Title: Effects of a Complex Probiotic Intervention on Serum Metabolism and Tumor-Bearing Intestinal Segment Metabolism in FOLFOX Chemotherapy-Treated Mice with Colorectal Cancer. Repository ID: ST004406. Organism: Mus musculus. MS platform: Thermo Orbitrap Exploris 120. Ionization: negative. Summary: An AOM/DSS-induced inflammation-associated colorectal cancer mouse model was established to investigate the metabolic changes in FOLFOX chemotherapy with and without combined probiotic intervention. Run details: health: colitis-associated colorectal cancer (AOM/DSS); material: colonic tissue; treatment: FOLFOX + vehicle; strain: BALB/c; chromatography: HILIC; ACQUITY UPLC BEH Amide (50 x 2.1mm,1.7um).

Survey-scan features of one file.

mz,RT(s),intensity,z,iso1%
84.947,37,3.2e5,-,-
616.837,37,2.9e5,-,-
202.090,37,2.6e5,-,-
93.621,37,2.5e5,-,-
189.128,37,2.3e5,-,-
183.102,37,2.0e5,-,-
131.993,37,2.0e5,-,-
515.265,38,1.6e6,1,25
814.558,38,8.0e5,1,61
339.057,38,7.1e5,-,-
90.955,38,4.2e5,-,-
401.239,38,4.1e5,-,-
285.062,38,3.7e5,-,-
455.226,38,3.3e5,-,-
335.221,38,3.3e5,-,-
84.835,38,1.8e5,-,-
533.286,38,1.1e6,1,28
353.233,38,9.0e5,1,22
647.872,38,8.6e5,2,66
307.093,38,7.2e5,-,-
953.547,38,7.0e5,-,-
90.731,38,6.7e5,-,-
467.276,38,6.6e5,-,-
329.174,38,6.0e5,-,-
387.193,38,5.3e5,-,-
498.248,38,4.4e5,-,-
179.034,38,4.1e5,-,-
946.561,38,4.1e5,1,51
830.585,38,4.0e5,1,54
393.227,38,3.9e5,-,-
454.224,38,3.8e5,-,-
736.489,38,3.4e5,1,54
90.842,38,3.3e5,-,-
889.554,38,2.9e5,-,-
82.057,38,2.5e5,-,-
785.504,38,2.1e5,-,-
832.602,38,2.0e5,-,-
91.066,38,1.9e5,-,-
696.493,38,1.9e5,-,-
537.316,38,1.9e5,-,-
